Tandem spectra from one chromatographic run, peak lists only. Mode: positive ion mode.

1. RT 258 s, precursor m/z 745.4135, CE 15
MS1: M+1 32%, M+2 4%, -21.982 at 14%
strong (>30%): 745.4138
weak (<5%): 121.8972 360.8153 224.1108 531.1005 598.7266

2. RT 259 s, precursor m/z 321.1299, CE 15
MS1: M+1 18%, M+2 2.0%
strong (>30%): 264.8245 173.8697 194.8586 255.8621 267.3300 210.8372 122.0542 211.8926 233.9932 288.1101 179.0010 86.0613 181.0889 201.8582 200.8894 206.8693 172.8620 223.8485 128.8707 215.0268 234.8452 246.8767 123.9126 168.8742 218.8660

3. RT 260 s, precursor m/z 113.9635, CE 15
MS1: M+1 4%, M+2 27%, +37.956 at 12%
strong (>30%): 98.0427 107.9417 78.0099 68.0959 102.8575 66.9894 51.0006

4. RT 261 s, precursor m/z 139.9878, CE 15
strong (>30%): 122.9098 57.9529 99.9617 128.0598 59.9311

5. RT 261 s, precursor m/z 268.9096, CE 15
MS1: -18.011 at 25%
strong (>30%): 187.8763 164.1081 198.9363 104.0491 132.9062 156.0857 235.8289 235.9793 166.9394 210.8807 157.8930 248.8276 254.1059 118.9205 202.1071 212.8716 227.0730 220.8797 142.8778 185.9248 228.8930 194.9092 226.1270 146.9254 254.1833
medium (5-30%): 118.9659 128.8681 167.9192 198.9274 208.8670 237.8104 123.8688

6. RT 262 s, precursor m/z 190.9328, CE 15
strong (>30%): 72.9361 132.9035 135.0417 150.9113 120.0769 150.9165 165.0902 174.0356
medium (5-30%): 170.9082

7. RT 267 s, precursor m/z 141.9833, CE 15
strong (>30%): 100.9568 115.0509 102.0125 99.9616

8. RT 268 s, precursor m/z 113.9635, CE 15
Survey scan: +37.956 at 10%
strong (>30%): 60.0211 105.8758 111.1375 53.9499
medium (5-30%): 68.0724 52.0087 104.9134 79.0613 108.1166

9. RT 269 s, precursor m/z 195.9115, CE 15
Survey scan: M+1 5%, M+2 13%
strong (>30%): 154.9735 156.9780 149.9067 138.9681 181.0859 136.0517 194.2401 138.9629 120.9566 113.9629 137.8498 108.0551 156.8908 148.0637 115.0532 100.9561 115.9631 139.9489

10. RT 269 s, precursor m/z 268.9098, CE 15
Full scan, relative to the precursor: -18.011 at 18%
strong (>30%): 254.9166 142.9570 224.9138 203.0108 163.0340 201.8725 153.8779 210.8836 128.8940 188.8794 149.9030 166.1040 124.0879 257.0744 168.9261 132.9037 133.9111 171.9332 176.8974 98.9872 123.1369 185.9233 234.0366 150.9206 234.9502 150.9122 208.9004 208.8480
medium (5-30%): 108.8838 198.9321 182.9344

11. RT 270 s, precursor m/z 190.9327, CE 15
strong (>30%): 127.9051 132.9050 135.0439 104.9585 83.9418 140.0237
medium (5-30%): 155.1391 109.9720

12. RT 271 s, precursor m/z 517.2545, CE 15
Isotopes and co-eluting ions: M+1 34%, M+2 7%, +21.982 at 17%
strong (>30%): 517.2538 163.0314 191.0628
medium (5-30%): 165.0490 192.0699 133.0757
weak (<5%): 265.1488 147.0477 260.8419 165.0284 279.1137 110.1161 304.1382 91.0207 344.3100 292.8142 481.2611 134.0830 394.7287 367.9309 479.4569 337.9561 358.8071 442.7318 164.0373 235.0973 429.1969 475.0975 59.0489 302.1928 484.6640 157.0756 193.0748 136.0242 149.1366 165.0944

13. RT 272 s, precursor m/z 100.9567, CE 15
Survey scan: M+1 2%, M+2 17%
strong (>30%): 98.4932 94.9480 64.6156

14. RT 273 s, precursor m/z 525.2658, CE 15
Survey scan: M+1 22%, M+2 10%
strong (>30%): 525.2662
weak (<5%): 239.1607 470.2795 345.1950 399.8365 355.2404 321.9623 165.0466 344.1886 521.8291 514.3524 514.2788 313.7641 315.7571 130.1176 347.3932 336.8061 91.1006 304.0003 325.8761 403.7726 452.8041 519.3371 145.0754 305.0804 258.1246 297.9678 404.8096 511.1318 317.8740 254.8937 403.7288 438.7763 388.9090 414.9732 276.8038

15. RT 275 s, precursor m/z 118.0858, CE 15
strong (>30%): 118.0858 61.5246 103.3084 101.7611 79.4135

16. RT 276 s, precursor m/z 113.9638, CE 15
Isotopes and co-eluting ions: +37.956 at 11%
strong (>30%): 68.0833 76.9780 77.9648 62.9506 102.0373 102.0747 108.9593 81.9217 86.9301 85.0971 77.9325 107.0399 57.8914 65.0844

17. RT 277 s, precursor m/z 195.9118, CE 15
strong (>30%): 135.0134 113.9618 72.9361 60.9872 95.9510 107.0488 180.0898 136.0462 140.9166 158.9686 52.9120
medium (5-30%): 97.9683 115.9433

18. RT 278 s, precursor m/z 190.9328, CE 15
strong (>30%): 135.0429 184.9223 104.0525 152.0563
medium (5-30%): 136.1083 150.9113 73.9453

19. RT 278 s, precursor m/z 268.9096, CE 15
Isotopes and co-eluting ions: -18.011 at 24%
strong (>30%): 138.9655 166.9314 149.9034 171.0614 182.9399 138.9139 228.8896 141.0208 168.9118
medium (5-30%): 198.9371 142.1213 228.1428 184.1141 200.8560 155.8588 199.9307 220.8792 229.1383 256.0711 133.9022 148.0861 247.9548 190.9456 214.0400 218.9380 156.8899 185.8535 208.0386

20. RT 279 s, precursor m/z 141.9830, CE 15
strong (>30%): 115.0541 131.0683 102.0149
medium (5-30%): 61.0362

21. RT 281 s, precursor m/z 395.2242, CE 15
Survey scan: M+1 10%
strong (>30%): 117.0924 89.0586 336.4027 141.8869 266.7981 312.8650 349.7106 84.9600 377.2887 311.8063 177.1093 267.8521 253.3156 381.9112 281.8767 332.2054 189.8497 261.8600 363.9401 262.8229 281.0043 284.1830
medium (5-30%): 280.8007 348.2343 133.0852 318.0011 64.9762 150.9155 174.9653 289.7973 292.1892 292.8016 297.7825 314.8031 318.7849 357.7645

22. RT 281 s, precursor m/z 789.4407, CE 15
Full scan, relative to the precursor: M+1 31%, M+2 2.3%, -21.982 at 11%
strong (>30%): 789.4396
weak (<5%): 477.1598 723.7404 105.0167 379.8651 658.8176 381.2200 780.8138 645.1828 703.0576 777.3666 749.7807

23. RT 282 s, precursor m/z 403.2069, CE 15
strong (>30%): 282.0837 89.0575 323.2234 287.1403 188.0332 363.2176 259.1156 205.0844 392.1354 287.1516 189.0384 348.8134 381.3397 396.2108 262.8165 325.3438 160.0545 217.1439 266.2413 325.8106 283.8007 115.0515 222.1873 267.8124 299.3607 403.2072 393.2062 236.8567
medium (5-30%): 252.8671 390.1306 165.0399 317.7745 387.8019 261.8176 330.8029 189.0478

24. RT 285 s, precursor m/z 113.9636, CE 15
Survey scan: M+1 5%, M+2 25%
strong (>30%): 109.8632 78.0463 82.9054 107.0081 111.9634 103.1059 73.9476 68.0670 73.0558
medium (5-30%): 74.9169

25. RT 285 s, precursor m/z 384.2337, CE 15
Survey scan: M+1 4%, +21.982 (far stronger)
strong (>30%): 89.0610 352.3174 297.8434 153.9360 237.8832 238.8422 294.7547 247.3131 378.7836 257.8507 316.1495 334.7693
medium (5-30%): 177.1114 238.8861 304.8698 371.6671 234.8331 125.8554 222.8731 191.8461 295.8633 331.3202 218.8266 236.8485 102.0903 245.7789 238.2716 301.6736 344.6971 150.9839 282.7823 342.0754 202.0767 225.8459

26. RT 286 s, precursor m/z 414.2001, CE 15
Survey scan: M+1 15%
strong (>30%): 233.0731 304.3020 329.7981 355.8020 189.0418 268.8398 100.9922 407.0348 249.8352 294.8298 408.3968 159.1106 257.2456 401.4461 409.1724 266.8455 151.0401 232.8833 163.1917 234.8564 247.8422 336.8080 373.8253 211.1790 358.8337 205.9616 328.1485 269.7914 272.0866 369.8332 338.7972
medium (5-30%): 373.2023 327.8557 274.8235 188.0538 244.1299

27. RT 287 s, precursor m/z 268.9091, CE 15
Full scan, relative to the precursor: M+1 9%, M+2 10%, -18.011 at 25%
strong (>30%): 153.8673 223.0333 182.9346 198.9309 166.9357 212.8688 197.9150 102.0483 180.9164 235.2921 141.9102 243.1408 241.1088 190.8759 184.9890 164.0423 171.8599 82.9350 130.9108 164.9221 168.9293 165.9287 185.8822 210.8745 248.1034
medium (5-30%): 133.9129 148.9190 120.0580 132.9012 148.9006 156.8908 254.0797

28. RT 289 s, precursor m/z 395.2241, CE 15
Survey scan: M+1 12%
strong (>30%): 293.1228 370.8638 266.8534 298.7950 360.6682 89.0616 180.9967 311.8358 160.0697 170.9959 267.8467 294.3048 173.0768 292.8405 395.2223 185.9088 278.8131 325.0437 368.0011 296.7702
medium (5-30%): 133.0844 306.1526 127.9934 278.9249 293.8213 295.1977 312.8009 357.1371 283.0436 127.0382 89.0573 109.0749 242.8411 264.2278 266.8335 238.2893

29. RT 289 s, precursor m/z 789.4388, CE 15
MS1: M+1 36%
strong (>30%): 789.4380
weak (<5%): 603.0013 321.3233 579.4683 560.4572 755.4846 689.8301 503.3251 492.2952 607.1053 773.7130 590.2748 697.8517 639.0701 710.5596 756.2037 732.3070 667.5411 768.0778 644.2825 775.9416 459.6947 534.5073 698.3295 729.6198 422.9897 644.4060 683.5818 701.3963 90.9755 595.6054 684.3949 620.6627 488.8285 658.6622 573.6667

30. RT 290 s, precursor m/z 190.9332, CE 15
strong (>30%): 135.0423 150.9163 140.0452 107.0487
medium (5-30%): 104.9561 159.0263 131.0834 158.0815 168.9281 105.0714

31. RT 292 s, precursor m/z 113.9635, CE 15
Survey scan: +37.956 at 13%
strong (>30%): 105.0052 86.9783 80.9156 96.0623 108.1205 95.0608 82.9829 107.9710 91.9097 56.9934 61.9728 109.8985
medium (5-30%): 59.0287 101.8739

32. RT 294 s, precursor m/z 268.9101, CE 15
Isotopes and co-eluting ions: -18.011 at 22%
strong (>30%): 182.9331 193.8864 199.8587 228.8893 128.9977 137.1428 167.9172 54.9637 132.9018 188.9027 81.0687 122.9488 249.1360 205.9960 135.0992
medium (5-30%): 198.9585 149.9221 210.8788 181.0623 197.0579 175.9001 199.9146 165.0718 147.0922 189.9446 199.9211 167.9044 168.9212

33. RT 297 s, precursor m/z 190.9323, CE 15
strong (>30%): 107.0498
medium (5-30%): 68.9425 135.0454 104.9593 59.9457 148.0440 134.9041 160.0933 109.9354

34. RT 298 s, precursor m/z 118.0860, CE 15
strong (>30%): 118.0834 82.5003

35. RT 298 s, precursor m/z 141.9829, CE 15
strong (>30%): 84.0818 97.9696 104.0066

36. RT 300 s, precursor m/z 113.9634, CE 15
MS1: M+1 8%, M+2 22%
strong (>30%): 91.0975 110.0310 87.9940 106.8811

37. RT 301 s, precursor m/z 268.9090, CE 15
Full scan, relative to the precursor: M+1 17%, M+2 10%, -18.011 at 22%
strong (>30%): 254.0408 145.9270 237.9886 174.9030 175.9175 198.9279 95.0837 120.0608 132.9010 156.8926 97.9682 183.9972 94.9427 157.0973 207.0796 264.1707 112.8995 133.0776 191.0967 208.9015 166.9297 215.7855 209.8669 266.0840 89.0532

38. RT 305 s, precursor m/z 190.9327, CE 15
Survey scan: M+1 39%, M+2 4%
strong (>30%): 107.0477 182.1130 73.9444
medium (5-30%): 126.0699 72.9384 138.0650 132.9012

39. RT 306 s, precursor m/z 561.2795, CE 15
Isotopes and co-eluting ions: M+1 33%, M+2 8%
strong (>30%): 561.2819 191.0622 163.0315
medium (5-30%): 223.0251 164.0373 226.1925 165.0263 461.7809 345.0137 165.0463 392.7120 517.2608 192.0674 104.0505 384.6621
weak (<5%): 293.8293 426.2186 526.9330 164.0317 389.6989 245.1179 229.7607 119.0615 242.1372 145.0753 456.7329 529.3271 245.1625 462.7061 529.3004 281.1227 136.0214 341.7296 440.7243 325.0634 235.0908

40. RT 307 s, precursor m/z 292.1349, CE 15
strong (>30%): 150.9944 192.0684 215.8413 97.0638 199.0353 277.8481 141.0725 190.8941 165.0465 191.0603 119.0610 132.0672 182.9897 204.8573 245.1179 113.8676 132.9053 151.9217 161.9174
medium (5-30%): 152.0564 208.8517 195.9080 201.0479 200.8683 127.9385 151.9718 164.9215 184.8862 214.8246

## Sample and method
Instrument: Waters SYNAPT G2-S
